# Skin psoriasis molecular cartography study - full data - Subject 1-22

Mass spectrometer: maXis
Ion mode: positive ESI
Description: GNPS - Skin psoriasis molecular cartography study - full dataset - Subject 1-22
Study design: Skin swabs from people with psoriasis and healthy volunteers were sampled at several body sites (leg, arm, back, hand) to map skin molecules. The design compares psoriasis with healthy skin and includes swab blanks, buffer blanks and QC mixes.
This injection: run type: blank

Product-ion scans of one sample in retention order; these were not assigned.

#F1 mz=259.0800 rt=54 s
MZ;INTENSITY
86.0899;0.06
93.0720;0.05
99.0429;0.05
102.0270;0.06
104.0791;0.09
107.0918;0.06
122.0807;0.07
123.1191;0.06
130.0794;0.06
132.0625;0.05
135.1184;0.05
140.1170;0.06
149.9865;0.05
153.0207;0.05
157.0751;0.06
159.0287;0.06
185.0359;0.08
195.0501;0.04
198.1135;0.09
199.1174;0.05
203.1060;0.06
208.1402;0.06
211.0286;0.05
212.1740;0.04
215.0192;0.06
223.9476;0.07
226.0432;0.07
232.1198;0.08
234.1220;0.08
240.9776;0.11
241.1030;0.07
242.0215;0.08
243.0438;0.04
243.1500;0.06
257.1809;0.07
259.0809;1.00

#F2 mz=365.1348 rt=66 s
MZ;INTENSITY
116.0663;0.08
117.0902;0.16
143.1129;0.08
174.0521;0.06
175.1313;0.04
177.0440;0.09
185.1055;0.07
205.0459;0.03
213.0596;0.11
217.0417;0.06
220.0981;0.06
233.0864;0.06
235.0604;0.08
235.0875;0.05
243.0934;0.03
249.1323;0.08
250.1503;0.05
251.0750;0.03
274.1170;0.05
279.0760;0.05
281.1443;0.05
283.0362;0.03
293.0421;0.06
305.0240;0.06
305.0514;0.04
318.0666;0.07
320.0794;0.08
339.2173;0.07
345.1015;0.05
346.2377;0.05
349.0348;0.05
349.2592;0.16
350.2607;0.03
351.0551;0.07
351.7420;0.04
365.1335;1.00

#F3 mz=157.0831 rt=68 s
MZ;INTENSITY
86.0983;0.07
93.0662;0.06
97.0692;0.07
97.9510;0.04
100.0505;0.08
102.9796;0.06
112.0789;0.05
115.9988;0.06
128.1120;0.08
136.9509;0.06
138.9926;0.06
139.0715;0.05
140.0294;0.04
141.0614;0.11
141.0895;0.07
157.0822;1.00

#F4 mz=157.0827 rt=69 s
MZ;INTENSITY
84.9562;0.05
86.0947;0.08
90.9736;0.03
93.0721;0.03
95.0477;0.04
97.0624;0.02
102.9704;0.11
111.0441;0.04
111.0828;0.12
115.0311;0.04
118.9676;0.02
120.9783;0.05
124.0420;0.04
138.0727;0.03
138.9892;0.03
139.0735;0.06
139.1110;0.05
157.0836;1.00

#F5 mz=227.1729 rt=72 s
MZ;INTENSITY
101.0613;0.03
105.0352;0.05
109.1008;0.05
110.0062;0.03
114.0905;0.20
119.0894;0.05
127.0783;0.04
127.1148;0.04
149.0592;0.31
149.1188;0.04
153.0935;0.04
163.1409;0.02
168.1349;0.03
169.0837;0.04
170.0798;0.05
182.0787;0.03
183.1273;0.04
190.0946;0.04
191.1454;0.05
192.1618;0.05
193.0481;0.05
209.1594;0.21
210.1521;0.04
211.0683;0.07
211.0963;0.14
211.1233;0.06
211.1479;0.04
213.0840;0.04
215.0766;0.05
217.0632;0.05
227.1736;1.00

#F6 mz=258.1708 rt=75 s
MZ;INTENSITY
97.0746;0.05
107.0415;0.06
107.0861;0.05
109.0651;0.06
114.0890;0.04
123.1146;0.05
125.0960;0.05
128.0522;0.04
137.1385;0.04
142.0969;0.07
149.0607;0.03
155.0714;0.03
158.1520;0.07
162.0691;0.07
165.0836;0.05
165.1089;0.05
169.0816;0.05
177.0584;0.04
183.0798;0.06
185.1106;0.14
187.0627;0.05
193.0561;0.04
193.1208;0.04
207.1406;0.09
211.0930;0.04
214.1734;0.04
221.1846;0.04
222.9897;0.04
225.0950;0.03
225.1587;0.03
238.0226;0.04
239.1410;0.04
241.1413;0.15
241.1791;0.11
248.1213;0.09
258.1682;1.00

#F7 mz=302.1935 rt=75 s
MZ;INTENSITY
102.0916;0.16
111.1138;0.02
123.1173;0.12
124.1173;0.05
135.0879;0.05
138.0411;0.05
140.0693;0.05
141.0899;0.05
158.0884;0.03
169.0247;0.03
173.0903;0.06
174.1129;0.06
179.1716;0.04
181.0818;0.05
183.0646;0.05
187.1065;0.03
193.1320;0.05
194.9913;0.04
202.0719;0.04
205.0563;0.04
222.1172;0.03
223.1313;0.03
226.1063;0.03
233.0777;0.04
237.0834;0.05
255.1568;0.07
262.0429;0.05
267.1526;0.11
272.9914;0.03
283.0692;0.06
283.2180;0.03
284.0561;0.03
285.0348;0.03
285.2823;0.03
300.2050;0.08
302.1962;1.00

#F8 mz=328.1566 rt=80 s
MZ;INTENSITY
89.0215;0.12
97.0640;0.14
103.0383;1.00
103.0782;0.13
114.0936;0.15
117.0888;0.10
147.0666;0.24
153.0567;0.12
163.0729;0.13
163.0934;0.22
165.1248;0.12
185.0859;0.09
185.1316;0.08
188.0705;0.14
193.0413;0.08
202.1135;0.09
206.9872;0.10
207.1183;0.20
227.1308;0.13
231.2071;0.09
233.0975;0.09
235.1229;0.09
239.0304;0.12
252.0611;0.16
262.0658;0.17
263.0124;0.16
265.1279;0.53
267.1244;0.10
281.1960;0.10
293.1739;0.08
293.2062;0.10
299.0637;0.10
309.2283;0.32
310.2506;0.11
311.1381;0.19
313.0837;0.10

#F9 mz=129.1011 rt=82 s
MZ;INTENSITY
87.0151;0.04
111.0455;0.08
111.0842;0.06
112.0728;0.15
112.0899;0.04
113.0787;0.06
129.1006;1.00

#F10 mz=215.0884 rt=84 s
MZ;INTENSITY
105.0376;0.07
109.0606;0.05
110.0759;0.09
118.9615;0.08
124.0609;0.07
125.0964;0.10
135.0818;0.11
138.0555;0.10
138.1363;0.11
151.0356;0.10
153.0880;0.10
155.0624;0.05
166.1260;0.07
167.0703;0.09
169.0898;0.14
170.0694;0.07
171.1098;0.11
172.0542;0.10
177.9349;0.05
179.1192;0.05
179.9136;0.07
186.0456;0.06
188.1475;0.11
197.1158;0.07
198.0023;0.08
198.0733;0.06
198.1127;0.07
198.9587;0.07
199.0509;0.07
203.0548;0.07
215.0901;1.00

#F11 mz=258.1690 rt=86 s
MZ;INTENSITY
99.0819;0.02
105.0346;0.02
119.0836;0.03
123.1173;0.07
125.9656;0.04
140.1462;0.05
143.1113;0.04
146.0685;0.02
148.1152;0.02
161.1219;0.02
165.0892;0.05
166.0852;0.05
167.0671;0.03
179.1066;0.04
183.1128;0.02
205.0806;0.03
205.1202;0.03
221.1672;0.03
223.1340;0.07
225.1512;0.06
228.1752;0.03
233.0659;0.03
239.1331;0.03
239.2347;0.02
239.8932;0.02
240.0906;0.03
241.1630;0.02
243.1332;0.02
258.1715;1.00

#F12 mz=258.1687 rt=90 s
MZ;INTENSITY
93.0679;0.02
95.0869;0.02
101.0198;0.01
115.0768;0.03
123.1182;0.03
125.0232;0.02
131.1101;0.02
140.1452;0.02
141.0889;0.02
143.1644;0.03
151.1093;0.02
153.0026;0.02
163.1105;0.01
164.0821;0.02
175.1064;0.02
183.1032;0.01
193.0845;0.02
195.1197;0.03
205.0813;0.01
205.1919;0.02
207.1343;0.02
212.0535;0.01
213.0058;0.02
216.0165;0.02
219.0625;0.02
222.1139;0.01
225.1516;0.03
227.1526;0.02
235.0133;0.02
239.0598;0.01
240.1409;0.02
241.1429;0.04
247.1049;0.03
258.1685;1.00

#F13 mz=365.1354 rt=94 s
MZ;INTENSITY
98.0981;0.08
101.0578;0.08
101.0963;0.05
117.0912;0.14
119.1422;0.05
151.0940;0.07
157.0486;0.08
180.0984;0.05
183.0955;0.07
188.0712;0.08
209.0708;0.09
213.0705;0.06
214.9603;0.06
215.1666;0.09
230.8381;0.06
240.0081;0.07
251.0463;0.06
253.8845;0.04
255.0421;0.07
256.1160;0.06
258.0360;0.09
265.0660;0.10
267.1164;0.08
274.1194;0.04
279.1269;0.05
310.1786;0.05
311.0255;0.08
319.0586;0.06
343.1595;0.06
345.1227;0.08
349.0311;0.07
349.2031;0.05
349.2532;0.08
349.2801;0.11
363.0521;0.05
365.1322;1.00

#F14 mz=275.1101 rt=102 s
MZ;INTENSITY
97.0641;0.04
105.0704;0.04
107.0815;0.04
115.0507;0.05
131.1032;0.04
137.1340;0.03
140.1068;0.09
145.0421;0.03
157.0997;0.04
158.1160;0.06
160.1329;0.07
171.0553;0.03
172.0429;0.03
177.0462;0.03
193.0475;0.04
204.1237;0.15
215.0433;0.03
217.1039;0.07
222.1551;0.03
228.0871;0.06
228.1386;0.03
229.0788;0.03
231.1136;0.04
239.1012;0.03
239.1212;0.03
241.1562;0.03
257.1352;0.05
257.2574;0.03
258.1481;0.03
258.2484;0.04
259.0709;0.03
265.0593;0.03
267.0747;0.10
267.1069;0.04
273.1662;0.05
275.1095;1.00

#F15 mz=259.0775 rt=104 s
MZ;INTENSITY
109.0619;0.02
118.0520;0.03
120.9867;0.02
123.9662;0.02
127.0851;0.03
136.0756;0.14
137.0977;0.03
154.0550;0.04
154.0836;0.13
157.0960;0.03
158.1207;0.03
164.0539;0.03
167.0824;0.02
187.0550;0.04
193.0288;0.03
195.0255;0.02
196.0864;0.03
201.1060;0.03
203.1202;0.04
207.2082;0.03
210.1224;0.02
212.0915;0.03
212.1368;0.02
213.0539;0.02
213.1519;0.02
219.0590;0.03
222.1165;0.02
240.1244;0.07
241.1349;0.02
243.1313;0.03
259.0789;1.00

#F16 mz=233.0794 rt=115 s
MZ;INTENSITY
95.0829;0.06
103.0715;0.09
120.0881;0.07
125.0987;0.02
132.0681;0.07
142.1213;0.06
153.0588;0.09
159.1148;0.05
169.0701;0.06
179.0759;0.08
181.0823;0.05
182.0856;0.03
185.0782;0.04
185.1106;0.04
199.0938;0.05
200.0961;0.04
209.1594;0.06
213.9236;0.04
214.1429;0.04
215.0229;0.06
215.0849;0.14
215.1268;0.06
215.1659;0.04
216.0924;0.06
217.0290;0.05
217.1057;0.22
217.1419;0.08
219.7483;0.03
221.1595;0.05
224.0522;0.05
233.0782;1.00

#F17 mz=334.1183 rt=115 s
MZ;INTENSITY
105.0323;0.08
118.0817;0.03
149.0590;0.89
150.0610;0.14
158.1203;0.03
275.1107;0.75
276.1116;0.24
277.0606;0.03
287.1107;0.06
316.1238;0.04
317.1178;0.09
332.1741;0.04
332.2107;0.08
334.1176;1.00

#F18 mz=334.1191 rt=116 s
MZ;INTENSITY
105.0332;0.07
107.0725;0.04
130.0843;0.04
149.0585;1.00
150.0622;0.20
151.0638;0.05
151.0935;0.05
174.0753;0.06
175.1261;0.04
177.0511;0.06
198.1119;0.04
236.9832;0.04
264.1590;0.04
275.1086;0.96
276.1119;0.08
287.1027;0.12
315.1172;0.04
317.0754;0.04
317.1264;0.04
332.2155;0.08
332.2729;0.05
334.1196;0.97

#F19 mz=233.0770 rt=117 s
MZ;INTENSITY
101.0569;0.07
112.0479;0.07
113.0599;0.05
123.0805;0.04
127.1149;0.05
132.0633;0.06
163.0692;0.04
163.0981;0.05
167.0664;0.06
170.0600;0.08
173.0782;0.09
179.0742;0.04
181.0338;0.05
181.0525;0.07
181.0900;0.06
186.0611;0.05
186.1087;0.04
190.1075;0.05
197.0123;0.03
197.0815;0.14
199.0935;0.06
209.0482;0.03
210.1203;0.04
211.0209;0.03
213.9163;0.04
215.0432;0.02
215.0629;0.03
215.0960;0.11
217.1047;0.10
217.1382;0.11
233.0771;1.00

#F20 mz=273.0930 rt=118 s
MZ;INTENSITY
107.0716;0.03
112.0772;0.02
139.0731;0.02
141.0857;0.02
142.0848;0.02
146.1162;0.01
147.1104;0.01
158.0459;0.02
159.1007;0.02
160.1648;0.01
168.0477;0.02
169.1184;0.02
181.1398;0.02
187.1008;0.02
191.1739;0.02
209.1597;0.01
216.0648;0.02
219.1434;0.02
220.0884;0.01
227.0551;0.02
227.1278;0.02
229.0952;0.01
231.1289;0.02
235.0758;0.02
236.1899;0.01
238.1171;0.02
239.0719;0.02
254.1366;0.04
255.0321;0.02
255.1588;0.03
256.0676;0.01
257.1231;0.01
257.2504;0.01
271.2296;0.02
271.3149;0.02
273.0927;1.00

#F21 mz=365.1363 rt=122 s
MZ;INTENSITY
84.0799;0.09
97.0602;0.07
117.0740;0.09
117.0886;0.12
137.0555;0.07
137.1035;0.10
138.0667;0.08
151.0379;0.07
157.1293;0.18
159.0494;0.10
159.0916;0.09
165.0416;0.08
175.1444;0.09
183.1062;0.12
187.0734;0.09
190.1205;0.09
191.0605;0.07
195.0620;0.09
197.1187;0.07
202.1093;0.10
205.0759;0.08
209.0741;0.07
216.1248;0.08
245.0758;0.08
247.0492;0.10
262.1302;0.07
301.1253;0.07
305.2248;0.09
317.1720;0.09
318.1845;0.10
319.1490;0.07
327.0929;0.07
343.1772;0.08
348.0758;0.07
349.2533;0.10
365.1374;1.00

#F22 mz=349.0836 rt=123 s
MZ;INTENSITY
99.0742;0.09
101.0598;0.13
128.0703;0.07
142.0509;0.07
157.1236;0.06
160.1187;0.06
160.1456;0.08
173.0189;0.08
175.0824;0.08
177.0564;0.06
199.1273;0.08
207.1396;0.08
207.1660;0.06
213.0685;0.06
218.0909;0.06
224.1236;0.06
232.0444;0.06
251.0816;0.06
257.0795;0.06
265.0970;0.06
271.0968;0.07
285.1037;0.10
286.1109;0.08
289.1256;0.07
291.0768;0.09
291.1684;0.08
301.1262;0.05
305.0568;0.09
305.0891;0.18
312.1679;0.06
321.0125;0.06
326.6510;0.08
331.3240;0.09
347.1857;0.06
347.2218;0.08
349.0838;1.00

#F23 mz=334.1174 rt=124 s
MZ;INTENSITY
105.0325;0.07
149.0593;0.77
150.0622;0.11
217.1034;0.05
275.1090;0.74
276.1127;0.11
287.1074;0.05
315.1104;0.04
317.1210;0.07
334.1191;1.00

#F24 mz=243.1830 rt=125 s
MZ;INTENSITY
95.0849;0.05
97.1082;0.04
99.0451;0.03
102.0906;0.86
103.0893;0.04
110.0714;0.02
123.1167;0.25
124.1211;0.04
125.0984;0.03
128.1075;0.03
128.9658;0.02
143.1057;0.03
144.9569;0.03
149.0596;0.03
168.0700;0.03
171.0654;0.04
179.0467;0.02
179.1197;0.05
183.0343;0.03
183.0648;0.04
183.1004;0.02
189.0888;0.03
189.1688;0.03
196.0907;0.02
197.0837;0.04
197.1508;0.03
199.0826;0.03
207.0562;0.03
207.1346;0.08
209.0139;0.03
209.1140;0.03
225.1207;0.05
225.1516;0.04
226.1513;0.02
227.1045;0.03
243.1824;1.00

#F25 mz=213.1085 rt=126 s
MZ;INTENSITY
89.0609;0.06
106.0244;0.08
110.0712;0.09
112.0761;0.05
113.0611;0.07
120.9937;0.07
127.0743;0.06
129.0401;0.06
138.0015;0.08
140.0499;0.06
143.1717;0.04
149.0621;0.08
153.0865;0.08
166.0904;0.06
170.1232;0.07
176.1140;0.04
179.0667;0.03
195.1273;0.07
196.0184;0.03
196.0913;0.07
197.0757;0.05
197.0998;0.09
213.1085;1.00

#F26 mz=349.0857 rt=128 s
MZ;INTENSITY
86.0944;0.04
89.0579;0.04
113.1059;0.04
124.0653;0.05
151.0240;0.04
151.0952;0.05
157.1299;0.05
165.0607;0.04
177.0393;0.06
192.0906;0.05
207.0534;0.04
215.1060;0.04
224.0986;0.04
231.1149;0.04
231.1577;0.04
251.0785;0.04
253.9308;0.04
276.0987;0.03
281.0978;0.05
283.1985;0.04
291.0716;0.05
292.1802;0.04
294.1068;0.05
295.1135;0.05
305.0916;0.07
305.1449;0.05
313.1173;0.04
313.1452;0.05
313.1833;0.04
318.1828;0.04
330.1694;0.05
333.3103;0.05
334.1259;0.04
347.1337;0.06
347.1714;0.05
349.0886;1.00

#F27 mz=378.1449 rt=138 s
MZ;INTENSITY
261.1308;0.11
319.1364;1.00
320.1396;0.16
331.1357;0.03
361.1470;0.03
378.1453;0.86

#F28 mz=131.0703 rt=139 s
MZ;INTENSITY
85.0657;0.22
86.0719;0.07
86.0959;0.07
96.0455;0.08
103.0758;0.18
104.0795;0.07
105.0418;0.08
109.0654;0.08
113.9638;0.09
131.0702;1.00

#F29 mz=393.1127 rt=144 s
MZ;INTENSITY
135.0790;0.01
159.0313;0.03
167.1033;0.01
179.0737;0.02
181.0382;0.02
184.0894;0.02
195.0516;0.02
202.1057;0.02
217.0564;0.01
221.0684;0.03
233.0708;0.03
241.1348;0.01
247.0855;0.04
248.0948;0.03
256.0677;0.02
265.0964;0.02
269.0948;0.01
269.1207;0.01
275.1179;0.02
277.0971;0.03
284.1755;0.02
292.1627;0.02
299.1618;0.02
301.1183;0.02
320.1072;0.01
335.1016;0.10
336.1140;0.02
357.0973;0.02
359.2792;0.02
361.1808;0.02
370.6957;0.02
373.1143;0.02
375.1269;0.03
386.1470;0.02
391.1478;0.02
393.1130;1.00

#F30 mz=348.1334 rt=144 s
MZ;INTENSITY
80.0475;0.04
99.0826;0.04
101.0353;0.04
128.0744;0.04
132.0990;0.04
136.0610;0.05
158.1492;0.05
163.1042;0.03
177.1057;0.04
183.0651;0.04
185.0939;0.05
192.0819;0.04
203.0605;0.04
217.1000;0.07
222.1107;0.04
223.0640;0.04
232.1295;0.04
237.1052;0.04
244.0578;0.04
246.0148;0.04
247.1372;0.04
252.0987;0.04
254.1369;0.04
262.0952;0.04
275.1089;0.64
285.1493;0.04
289.1270;0.44
290.1350;0.10
300.8480;0.04
310.1253;0.04
312.2190;0.05
314.9910;0.04
329.1504;0.05
331.1212;0.05
346.1851;0.05
348.1335;1.00

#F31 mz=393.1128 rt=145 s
MZ;INTENSITY
81.0363;0.04
88.0548;0.03
107.0822;0.03
149.0212;0.04
154.0849;0.03
159.1334;0.03
190.0905;0.02
200.1414;0.03
221.0695;0.05
222.0652;0.02
230.0114;0.03
233.0742;0.03
233.1509;0.02
235.0316;0.03
237.0194;0.03
238.1082;0.03
258.1685;0.06
265.0931;0.02
292.1160;0.03
302.2019;0.03
335.1022;0.14
350.1204;0.04
356.1087;0.07
363.2202;0.02
373.1623;0.03
374.2409;0.02
375.0233;0.03
375.1562;0.06
376.1954;0.03
379.2690;0.03
383.6982;0.03
386.1023;0.03
391.1649;0.10
391.2172;0.04
391.3571;0.03
393.1132;1.00

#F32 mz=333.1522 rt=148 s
MZ;INTENSITY
96.0461;0.03
101.0802;0.02
102.0534;0.02
103.0713;0.02
105.0314;0.07
121.0626;0.02
149.0596;1.00
149.1089;0.02
150.0622;0.17
165.0473;0.02
176.0030;0.02
192.0959;0.05
195.1180;0.02
199.0882;0.02
207.0441;0.02
231.0780;0.02
232.1143;0.02
240.1609;0.02
267.1480;0.02
270.1746;0.02
273.1501;0.02
275.1093;0.06
275.1444;0.05
285.1327;0.03
287.1163;0.04
288.1187;0.03
289.1187;0.03
295.1224;0.02
313.1659;0.04
315.1893;0.04
316.1384;0.04
317.1265;0.02
331.1028;0.08
331.2079;0.12
331.2900;0.04
333.1510;0.68

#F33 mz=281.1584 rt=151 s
MZ;INTENSITY
89.0571;0.07
101.0569;0.07
103.0375;1.00
103.0756;0.06
104.0413;0.06
107.0686;0.10
117.0530;0.06
117.0913;0.38
119.0708;0.36
139.0745;0.04
145.0918;0.04
147.0645;0.46
147.0995;0.05
148.0677;0.07
154.0639;0.06
161.1134;0.04
165.0751;0.55
165.1060;0.06
173.1310;0.03
177.1073;0.09
183.1694;0.04
193.0987;0.04
199.0925;0.04
205.1119;0.08
219.1248;0.04
220.0485;0.04
221.1073;0.04
223.1174;0.31
223.1480;0.03
247.1176;0.12
260.0751;0.04
262.1433;0.05
263.1455;0.13
265.1253;0.10
279.1174;0.04
281.1587;0.49

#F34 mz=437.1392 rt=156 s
MZ;INTENSITY
112.0480;0.08
115.0763;0.08
140.1450;0.07
175.0958;0.07
189.0562;0.09
207.0748;0.08
213.0883;0.07
214.0887;0.07
217.0485;0.07
224.1113;0.07
233.0702;0.11
239.0646;0.07
239.0887;0.07
258.1049;0.07
262.0748;0.07
277.1043;0.16
279.1442;0.07
309.1824;0.07
312.6789;0.10
330.0666;0.07
337.1714;0.07
346.7009;0.07
347.1804;0.07
379.1271;0.10
394.1655;0.07
396.1625;0.07
399.6901;0.08
404.1581;0.07
417.0609;0.07
422.1693;0.07
428.8608;0.07
431.5085;0.07
435.1774;0.14
435.2013;0.16
435.2788;0.09
437.1389;1.00

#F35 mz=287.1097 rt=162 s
MZ;INTENSITY
91.0506;0.01
123.0495;0.01
123.0771;0.01
130.0565;0.01
143.0903;0.01
153.0333;0.01
153.0549;0.01
153.0989;0.01
155.1040;0.01
157.0954;0.01
158.0744;0.01
169.0819;0.01
189.0219;0.01
203.1062;0.01
207.1419;0.01
211.1145;0.01
215.0865;0.13
216.0918;0.01
225.0792;0.01
229.1009;0.01
229.1242;0.01
251.1279;0.01
259.0531;0.01
261.0678;0.01
268.1539;0.01
269.1075;0.01
269.1425;0.01
269.1724;0.01
269.2226;0.01
270.0287;0.01
272.0985;0.01
285.1640;0.01
287.1089;1.00

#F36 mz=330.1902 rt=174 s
MZ;INTENSITY
103.0398;0.01
105.0308;0.01
127.0565;0.01
127.0987;0.01
132.0646;0.03
143.1119;0.01
149.0583;0.27
149.1002;0.01
154.1202;0.01
175.1100;0.01
180.1359;0.01
182.1197;0.02
188.0959;0.01
199.1447;0.01
208.1328;0.03
209.1354;0.01
225.0955;0.01
244.1516;0.01
249.1737;0.01
254.9478;0.01
259.1134;0.31
260.1185;0.01
268.1506;0.01
273.1278;0.02
274.1634;0.01
283.2097;0.01
294.1671;0.05
295.1712;0.01
302.2003;0.02
311.1393;0.01
312.1747;0.05
313.1757;0.01
315.0363;0.01
315.1288;0.01
328.1862;0.02
330.1903;1.00

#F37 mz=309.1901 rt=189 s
MZ;INTENSITY
99.0788;0.02
103.0396;0.04
103.0763;0.07
105.0714;0.02
117.0532;1.00
117.0907;0.47
118.0563;0.05
118.0966;0.06
119.0931;0.03
131.0687;0.09
135.0664;0.14
135.0976;0.05
147.0999;0.02
175.0955;0.26
175.1334;0.18
193.1045;0.12
193.1454;0.02
217.1453;0.03
233.1410;0.04
247.1594;0.03
251.1537;0.05
291.1838;0.04
309.1901;0.28

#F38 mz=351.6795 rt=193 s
MZ;INTENSITY
87.0409;0.15
89.0565;0.21
103.0375;1.00
103.0761;0.13
117.0523;0.25
131.0713;0.28
133.0840;0.48
147.0652;0.23
157.0620;0.14
159.0410;0.13
163.0956;0.15
168.0311;0.13
168.0540;0.22
173.0772;0.21
181.0610;0.13
190.0629;0.18
195.0923;0.17
233.0674;0.15
239.1182;0.20
315.1946;0.13
328.6572;0.21
333.1320;0.13
337.1862;0.18
350.1575;0.22

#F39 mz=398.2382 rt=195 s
MZ;INTENSITY
79.0525;0.02
89.0597;0.03
103.0397;0.44
115.0740;0.02
121.0868;0.02
129.0905;0.12
131.0706;0.05
133.0856;0.21
143.0669;0.09
144.0696;0.02
147.0640;0.10
147.1008;0.03
173.1160;0.11
177.1138;0.06
187.0936;0.03
191.0903;0.08
203.1263;0.02
207.1263;0.03
209.0993;0.03
217.1417;0.02
235.1168;0.10
235.1550;0.02
247.1601;0.04
249.1371;0.03
261.1702;0.02
279.1772;0.05
297.1613;0.02
323.1683;0.02
335.2005;0.03
341.1875;0.02
381.2098;0.90
382.2138;0.20
383.2177;0.05
383.2631;0.05
396.1996;0.02
398.2388;1.00

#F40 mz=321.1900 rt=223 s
MZ;INTENSITY
81.0715;0.04
87.0416;0.03
99.0796;0.87
100.0833;0.11
101.0964;0.06
103.0373;0.33
103.0769;0.03
104.0412;0.03
107.0703;0.06
115.0741;0.11
117.0914;0.02
121.0524;0.03
131.0693;0.04
135.0502;0.02
147.0633;0.28
157.1207;1.00
157.1520;0.03
158.1261;0.09
159.1028;0.03
164.0690;0.03
165.0734;0.09
166.0805;0.03
170.1254;0.03
181.0653;0.03
189.1089;0.06
205.1070;0.27
223.1156;0.17
236.0988;0.03
237.0860;0.03
245.1318;0.03
263.1469;0.06
273.1465;0.03
293.1373;0.03
302.1621;0.04
306.1136;0.03
321.1895;0.12
